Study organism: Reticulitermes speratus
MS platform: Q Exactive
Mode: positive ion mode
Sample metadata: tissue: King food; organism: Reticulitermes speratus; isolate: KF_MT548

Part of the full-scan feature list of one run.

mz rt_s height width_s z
312.9427 193 2.5e5 45 -
289.9898 193 1.8e5 45 -
318.9434 193 1.4e5 18 -
247.9432 193 1.2e5 187 -
347.9460 193 1.2e5 11 -
326.9202 193 1.1e5 11 -
249.2061 196 3.0e5 12 1
266.2327 196 1.4e5 12 -
304.1940 197 1.3e5 18 -
573.9005 199 3.3e5 9 1
545.8694 199 1.9e5 9 -
513.8429 199 1.2e5 12 -
554.8692 201 1.5e5 9 -
404.8164 212 2.2e5 9 1
573.9003 217 2.4e5 9 -
545.8696 217 1.2e5 11 -
279.0840 221 1.9e5 12 1
304.3036 223 1.3e5 29 1
328.9151 229 8.8e5 7 -
404.8162 229 2.6e5 7 -
287.8885 229 2.2e5 7 -
326.9201 229 1.2e5 7 -
328.9151 245 6.3e5 8 -
404.8162 245 1.9e5 9 1
287.8884 245 1.4e5 8 -
328.9152 262 6.3e5 6 -
287.8884 262 1.9e5 6 -
387.1932 272 6.0e5 11 1
404.2197 272 3.7e5 11 1
452.2029 272 1.7e5 1324 -
287.8884 279 1.2e5 12 -
328.9152 296 5.8e5 9 -
404.8163 296 1.8e5 9 -
287.8885 296 1.4e5 7 -
328.9151 310 5.3e5 10 -
404.8162 310 1.4e5 14 1
287.8885 310 1.2e5 10 -
304.2628 336 1.2e5 14 -
328.9152 346 9.7e5 8 1
404.8162 346 3.1e5 8 1
287.8886 346 2.7e5 8 -
347.9462 346 1.7e5 10 -
355.8765 346 1.5e5 8 -
326.9201 346 1.4e5 8 -
304.2628 350 1.3e5 9 -
304.2180 377 2.8e5 48 -
287.8885 382 1.4e5 12 -
304.2144 391 1.8e5 18 -
284.2223 395 1.6e5 10 1
542.2071 400 1.9e5 9 1
304.2178 423 2.6e5 23 -
267.1720 434 4.9e5 8 1
259.1904 440 7.1e5 12 1
304.2178 440 2.5e5 88 -
276.2169 440 1.6e5 12 -
279.1592 456 1.7e6 13 1
304.2628 470 1.2e5 17 -
296.2585 477 1.4e5 20 -
437.3741 477 1.3e5 10 1
328.9151 503 5.0e5 7 -
287.8885 503 1.3e5 7 -
304.2339 508 1.6e5 40 -
304.2178 522 2.3e5 18 -
352.3058 537 1.4e5 11 1
573.9005 540 1.2e6 10 -
308.2789 540 9.9e5 10 1
291.2529 540 5.7e5 10 1
527.8590 540 1.3e5 12 -
247.2268 542 1.6e6 9 1
264.2533 542 1.0e6 9 1
304.2170 542 2.3e5 25 -
389.1120 548 1.5e5 10 1
304.2628 551 1.2e5 36 -
304.2144 560 1.7e5 15 -
304.2339 570 1.6e5 32 -
304.2180 583 2.1e5 37 -
403.2328 605 1.6e5 11 1
287.8885 608 1.3e5 9 -
328.9152 610 4.6e5 9 1
404.8165 610 1.3e5 9 -
304.2171 615 2.6e5 41 -
304.2178 630 2.0e5 16 -
328.9152 643 5.8e5 8 -
287.8885 643 1.4e5 8 -
404.8163 643 1.3e5 13 -
347.9462 643 1.3e5 8 -
297.2427 647 1.3e5 20 -
506.2543 651 2.3e5 10 1
304.2628 661 1.2e5 98 -
328.9152 671 5.9e5 8 1
287.8885 671 1.7e5 8 -
404.8164 671 1.5e5 8 -
347.9461 671 1.4e5 8 -
355.8764 671 1.3e5 8 -
331.9738 671 1.2e5 20 -
304.2166 677 2.1e5 48 -
379.0137 691 1.4e6 7 1
350.9823 691 6.0e5 7 -
243.0193 691 5.0e5 7 -
317.9355 691 4.5e5 7 -
378.9779 691 3.5e5 7 -
468.8448 691 3.0e5 10 -
359.9468 691 2.9e5 7 -
303.8852 691 2.5e5 8 -
467.8021 691 2.3e5 7 -
350.9467 691 2.0e5 10 -
373.9630 691 1.9e5 7 -
377.0184 691 1.8e5 8 -
393.0656 691 1.8e5 11 -
449.8144 691 1.8e5 10 -
262.0502 691 1.8e5 7 -
223.9885 691 1.5e5 7 -
336.9309 691 1.3e5 10 -
328.9152 712 5.5e5 8 -
404.8162 712 1.5e5 8 -
287.8885 712 1.4e5 8 -
347.9461 712 1.2e5 8 -
269.0995 739 2.0e5 10 1
304.2168 742 2.3e5 68 -
304.2628 754 1.2e5 22 -
304.2170 764 1.9e5 48 -
474.2736 782 3.5e5 8 1
336.3260 786 1.2e5 9 1
430.2472 792 3.3e5 10 1
328.9151 794 4.9e5 7 1
287.8884 794 1.4e5 7 -
347.9463 794 1.3e5 7 -
386.2210 800 1.3e5 10 -
573.9004 806 3.2e5 9 -
555.8540 806 1.2e5 9 -
480.1574 807 2.7e5 10 1
304.2177 807 1.6e5 26 -
463.1307 807 1.2e5 9 1
304.2628 809 1.3e5 38 1
328.9152 815 4.2e5 8 -
304.2160 820 2.7e5 93 -
522.3559 820 2.5e5 12 1
292.2845 832 4.6e5 9 1
275.2581 832 4.4e5 9 1
480.3086 851 1.5e5 11 1
336.3260 853 9.0e5 10 1
379.0136 857 5.8e5 8 1
378.9780 857 1.5e5 10 -
350.9824 857 1.4e5 8 -
359.9470 857 1.2e5 10 -
328.9151 860 4.2e5 8 -
347.9460 860 1.3e5 8 -
352.3209 864 3.2e5 11 1
304.2164 871 2.2e5 62 -
522.3559 873 1.5e5 9 1
352.3210 880 1.3e6 14 1
328.9151 885 3.6e5 7 -
280.2635 894 1.8e5 9 1
352.3209 906 2.7e5 9 1
328.9152 912 4.0e5 8 1
355.8765 912 1.1e5 9 -
304.2168 926 1.7e5 92 -
304.2656 938 1.3e5 9 -
527.8589 938 1.2e5 14 -
379.0137 957 1.9e6 6 1
350.9824 957 7.4e5 6 -
467.8027 957 5.4e5 6 -
378.9781 957 4.6e5 8 -
317.9356 957 4.6e5 6 -
468.8443 957 4.5e5 13 -
393.0657 957 3.8e5 6 -
359.9469 957 3.5e5 6 -
377.0186 957 2.3e5 6 -
435.1763 957 1.8e5 1351 1
445.7901 957 1.5e5 6 -
359.9935 957 1.2e5 6 -
373.9629 957 1.2e5 6 -
404.8164 957 1.2e5 10 -
304.3054 958 1.2e5 7 -
328.9150 961 2.9e5 9 1
298.3469 990 2.0e5 28 -
527.8593 992 5.0e6 7 -
379.0137 992 3.9e6 7 1
350.9824 992 1.1e6 7 -
378.9781 992 9.8e5 12 -
261.0658 992 9.0e5 7 1
317.9357 992 7.9e5 7 -
243.0193 992 6.9e5 7 -
467.8022 992 6.9e5 7 1
393.0657 992 5.9e5 7 -
275.1179 992 5.6e5 7 1
377.0184 992 5.1e5 8 -
359.9470 992 4.9e5 7 -
362.9909 992 4.7e5 7 -
262.0502 992 4.4e5 7 -
350.9466 992 3.0e5 14 -
489.3149 992 2.5e5 18 -
334.9595 992 2.3e5 7 -
220.0393 992 2.2e5 7 -
226.0121 992 2.2e5 8 -
392.9939 992 1.7e5 7 -
223.9885 992 1.7e5 7 -
359.9934 992 1.6e5 7 -
320.9439 992 1.4e5 8 -
373.9631 992 1.4e5 7 -
294.1489 992 1.3e5 7 -
377.2289 992 1.2e5 104 -
364.9619 992 1.2e5 14 -
304.2147 997 3.7e5 18 -
284.3312 997 3.2e5 16 1
654.3326 999 7.5e7 7 1
637.3055 999 1.4e7 7 1
675.2614 999 7.2e6 9 1
697.3633 999 3.5e6 7 1
659.2870 999 1.7e6 9 1
1290.6319 999 8.9e5 7 1
972.4815 999 6.0e5 7 2
700.3145 999 5.6e5 9 1
668.3474 999 4.4e5 9 1
467.3015 999 3.0e5 20 1
445.2883 999 2.4e5 16 1
581.2433 999 2.3e5 7 -
974.9579 999 1.9e5 7 -
304.2667 999 1.8e5 134 -
655.2779 999 1.7e5 7 -
581.2215 999 1.3e5 9 -
778.2592 999 1.3e5 7 -
304.2629 1001 1.1e5 63 -
328.9151 1005 2.4e5 8 -
328.9151 1025 2.8e5 13 1
354.3365 1047 1.2e5 11 1
304.2177 1050 1.7e5 56 -
554.1763 1059 5.2e5 10 1
354.3366 1067 2.6e5 9 1
304.2182 1076 1.4e5 8 -
282.2792 1081 8.8e5 10 1
379.0136 1084 1.2e6 7 1
378.9780 1084 3.1e5 10 -
350.9823 1084 1.9e5 9 -
304.2159 1084 1.8e5 43 -
359.9470 1084 1.7e5 7 -
393.0657 1084 1.6e5 7 -
317.9355 1084 1.5e5 10 -
377.0185 1084 1.5e5 10 -
328.9151 1110 2.8e5 7 -
304.2175 1110 1.5e5 33 -
347.9462 1110 1.1e5 9 -
304.2340 1117 1.5e5 21 -
282.2791 1129 1.1e5 21 -
304.2340 1139 1.5e5 23 -
328.9151 1146 2.8e5 7 1
573.9005 1178 4.7e6 12 -
379.0136 1178 7.5e5 6 -
304.2142 1178 3.4e5 11 -
378.9782 1178 1.7e5 8 -
350.9827 1178 1.3e5 6 -
393.0659 1178 1.3e5 11 -
228.1959 1185 4.2e5 8 1
424.2825 1185 2.7e5 8 1
379.0137 1214 6.1e5 6 1
654.3324 1214 2.3e5 8 1
378.9779 1214 1.9e5 8 -
359.9469 1214 1.3e5 8 -
350.9822 1214 1.1e5 6 -
628.4788 1220 5.0e5 11 1
649.4080 1220 2.6e5 11 1
633.4340 1220 2.3e5 9 1
304.2628 1221 1.6e5 22 -
417.2742 1227 4.0e5 12 1
530.3632 1227 2.8e5 11 1
493.3089 1227 2.8e5 12 1
452.2823 1227 2.7e5 12 1
511.3314 1227 2.6e5 11 1
374.3628 1227 2.5e5 11 1
433.2482 1227 2.3e5 11 1
479.2436 1227 2.0e5 12 1
495.2171 1227 1.9e5 12 1
401.3001 1227 1.8e5 12 1
573.9005 1240 1.4e6 9 -
379.0137 1240 3.4e5 6 -
378.9778 1240 1.7e5 6 -
424.2825 1252 2.2e5 8 1
244.1908 1252 1.7e5 12 1
228.1959 1254 2.7e5 12 1
328.9150 1267 1.8e5 8 1
304.2339 1278 1.4e5 54 -
628.1952 1281 7.7e5 8 1
467.3497 1282 2.2e5 9 1
573.9005 1292 2.0e5 11 -
471.3008 1292 1.8e5 10 1
490.3323 1292 1.3e5 10 1
284.2950 1300 1.3e5 19 1
626.4630 1315 2.1e5 9 1
379.0136 1325 6.8e5 7 1
378.9779 1325 3.0e5 12 -
362.9910 1325 1.6e5 7 -
310.3100 1332 1.4e6 10 1
456.2899 1337 1.5e5 10 1
617.3818 1337 1.3e5 10 1
304.2340 1343 1.7e5 48 1
304.1932 1358 1.2e5 37 1
304.2667 1362 2.3e5 962 -
573.9004 1367 6.3e5 11 -
304.2718 1369 1.1e5 298 -
413.2663 1372 2.5e5 31 1
391.2843 1373 4.7e6 51 1
429.2402 1373 8.4e5 24 1
304.2628 1380 1.6e5 46 -
573.9005 1382 1.1e7 13 -
555.8540 1382 5.8e6 18 -
379.0137 1382 1.2e6 7 -
378.9780 1382 2.8e5 11 -
393.0656 1382 2.1e5 13 -
467.8023 1382 2.0e5 7 -
377.0185 1382 1.4e5 13 -
359.9470 1382 1.1e5 13 -
336.3260 1396 9.3e5 10 1
371.3157 1402 1.5e5 41 1
478.1780 1407 1.6e5 10 1
304.2339 1412 1.6e5 19 -
593.4414 1412 1.2e5 12 1
631.3974 1414 1.8e6 11 1
610.4682 1414 1.5e6 12 1
615.4234 1414 1.1e6 12 1
413.3779 1414 6.5e5 12 1
395.3671 1414 1.7e5 12 1
430.4044 1414 1.2e5 9 -
304.2188 1430 1.6e5 282 -
360.9906 1435 3.6e5 8 1
328.9151 1435 3.3e5 8 -
320.8687 1435 1.6e5 130 -
268.8547 1435 1.4e5 8 -
632.4292 1444 1.1e5 13 1
304.3072 1451 1.4e5 7 1
615.4236 1453 1.2e5 14 1
610.4681 1455 3.3e5 11 1
631.3975 1455 1.8e5 16 1
665.3586 1463 3.1e5 12 1
644.4292 1464 5.1e5 10 1
649.3847 1466 1.9e5 10 1
340.3939 1468 1.9e5 17 1
573.9005 1469 2.3e6 13 -
702.2141 1469 6.5e5 9 1
379.0136 1469 4.0e5 7 -
527.8592 1469 2.0e5 15 -
379.0136 1485 5.3e5 6 -
393.0657 1485 1.2e5 6 -
644.4292 1494 2.8e5 12 1
665.3583 1496 1.5e5 12 1
304.1898 1510 1.2e5 36 -
379.0137 1512 7.6e5 9 -
378.9780 1512 2.0e5 9 -
393.0656 1512 1.4e5 8 -
646.4451 1514 1.9e6 11 1
667.3742 1514 1.2e6 11 1
651.4002 1514 9.3e5 11 1
304.2339 1516 1.8e5 14 -
413.3780 1516 1.6e5 9 1
362.9909 1516 1.2e5 11 -
304.2628 1542 1.8e5 55 -
457.2716 1544 3.1e5 27 -
488.3948 1545 1.4e5 17 1
419.3157 1547 9.9e5 71 1
379.0136 1554 1.3e6 7 -
262.0502 1554 2.9e5 7 -
467.8027 1554 2.2e5 9 -
359.9468 1554 1.6e5 11 -
362.9908 1554 1.4e5 7 -
376.2975 1559 2.1e5 11 1
338.3418 1560 2.9e7 11 1
675.6767 1560 1.3e6 10 1
355.3682 1560 1.2e6 11 1
321.3151 1560 2.4e5 11 1
304.2155 1560 2.0e5 16 -
304.2339 1576 1.9e5 58 -
312.3260 1578 1.3e5 9 -
379.0136 1585 2.0e5 7 -
379.0137 1597 3.4e5 6 -
817.5487 1597 1.3e5 10 1
490.8173 1599 2.0e5 9 -
338.3418 1601 3.3e5 12 1
552.1972 1612 1.5e5 10 1
304.2190 1625 1.5e5 181 -
776.2330 1634 4.5e5 10 1
573.9005 1639 2.2e6 10 -
304.3064 1647 1.1e5 30 1
379.0136 1653 5.9e5 6 -
378.9778 1653 2.1e5 8 -
393.0654 1653 1.3e5 11 -
494.8117 1653 1.2e5 11 -
379.0135 1677 1.8e5 9 -
801.5532 1681 5.7e5 10 1
822.4823 1681 3.1e5 10 1
680.4059 1688 1.1e5 10 1
360.9906 1710 2.8e5 8 -
379.0137 1710 2.5e5 8 -
378.9778 1710 1.4e5 10 -
447.3471 1722 1.5e6 12 1
485.3031 1722 5.4e5 14 1
469.3290 1722 1.5e5 14 1
379.0137 1726 5.2e5 8 -
360.9906 1728 2.9e5 8 -
336.8426 1728 1.7e5 10 -
268.8547 1728 1.3e5 8 -
444.4050 1748 6.1e6 11 1
